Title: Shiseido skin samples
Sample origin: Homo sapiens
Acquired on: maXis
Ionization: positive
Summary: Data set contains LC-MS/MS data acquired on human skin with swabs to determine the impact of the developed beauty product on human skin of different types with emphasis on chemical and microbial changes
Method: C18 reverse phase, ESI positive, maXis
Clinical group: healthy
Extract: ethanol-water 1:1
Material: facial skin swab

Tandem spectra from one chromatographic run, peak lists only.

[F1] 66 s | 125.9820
99.000 100
89.965 56
85.963 52
108.064 51
108.001 48
84.960 43

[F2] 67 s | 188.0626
146.063 100
162.007 62
170.957 41
141.960 33
152.953 30
147.056 24
134.972 11
170.063 8

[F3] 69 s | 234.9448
234.948 100
233.122 28
185.903 23
209.068 22
121.986 18
167.912 17
216.942 14
79.041 5

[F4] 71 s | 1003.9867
943.992 100
944.994 36
873.002 12
84.909 9
846.736 9
944.474 8
754.645 8
800.179 7
902.011 7
873.748 6
1001.278 6
846.156 6
534.704 6
656.738 5
944.066 5
415.901 5
993.999 4
734.800 4
945.066 4

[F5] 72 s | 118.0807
118.085 100
118.039 22
117.196 7

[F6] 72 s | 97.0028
97.005 100

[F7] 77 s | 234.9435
152.987 100
198.984 91
110.972 83
217.103 78
211.052 75
198.930 46
219.050 45
233.238 44

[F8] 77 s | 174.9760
106.993 100
156.962 52
124.999 34
158.962 33
147.005 31
158.004 29
115.956 28
115.039 24
157.964 23
141.091 20
170.958 12

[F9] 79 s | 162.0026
162.006 100
125.983 56
143.987 29
84.964 28
150.075 24
138.986 23

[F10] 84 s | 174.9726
174.975 100
156.974 88
139.965 50
132.040 39
130.034 31
157.991 18
120.980 9

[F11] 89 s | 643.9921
397.034 100
442.818 74
379.948 73
83.031 71
389.866 68
600.794 37
422.805 33
196.821 20
232.975 17
486.910 16
428.831 15
641.859 14

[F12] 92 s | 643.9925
470.420 100
561.402 85
326.060 67
448.777 66
526.054 63
489.775 60
538.711 53
434.149 47
594.330 18
147.154 15
511.726 14
623.581 14

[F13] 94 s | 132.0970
132.100 100
86.096 43

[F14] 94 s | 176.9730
158.008 100
159.949 74
145.977 72
158.964 67
158.991 51
137.075 46
156.962 33
139.964 29

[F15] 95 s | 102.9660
88.021 100
99.531 25

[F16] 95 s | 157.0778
115.961 100
133.981 68
110.852 13
129.156 13

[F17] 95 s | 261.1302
198.121 100
244.104 94
183.913 47

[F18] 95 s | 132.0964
86.093 100
113.962 8

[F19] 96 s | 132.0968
86.097 100
117.963 93
113.964 70

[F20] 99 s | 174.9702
157.996 100
125.038 98
157.973 89
148.040 82
156.962 68
138.960 65
159.083 61
130.041 49

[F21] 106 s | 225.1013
123.040 100
179.985 83
159.966 68
184.967 62
206.902 18

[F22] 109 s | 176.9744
176.975 100
125.002 71
157.032 69
158.000 56
136.058 52
150.046 51
131.972 39
158.967 35
158.022 31
157.962 30
151.032 11

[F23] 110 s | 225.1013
184.969 100
127.070 44
182.995 35
221.005 33
202.973 29
177.981 23
206.976 21
167.850 8

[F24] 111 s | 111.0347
79.017 100
96.009 45
109.048 32
88.020 32

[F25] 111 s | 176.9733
159.969 100
132.038 45
157.999 37
147.963 29
88.929 28
167.017 28
158.966 22

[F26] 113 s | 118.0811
118.085 100
76.036 15

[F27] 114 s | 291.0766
139.037 100
165.055 39
123.043 34
207.062 26
147.042 19
273.075 17
260.168 12
192.909 11
140.055 11
161.058 11
179.131 10
169.045 10
153.056 10
189.055 9
124.056 9
274.909 9
182.050 9
243.933 8
289.134 8
188.075 7
211.095 6
148.041 6
227.964 6
205.072 5
271.061 5
98.982 5
193.163 5
179.063 4

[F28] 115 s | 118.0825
118.088 100

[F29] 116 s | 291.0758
139.037 100
123.040 83
165.055 23
207.063 17
140.042 15
119.044 14
222.892 14
147.042 13
273.073 13
169.054 13
111.040 12
151.044 12
247.087 12
167.060 11
167.130 11
289.179 11
273.239 10
166.057 10
275.251 10
177.054 9
176.047 9
231.055 9
269.778 6
140.949 4

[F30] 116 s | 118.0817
118.087 100
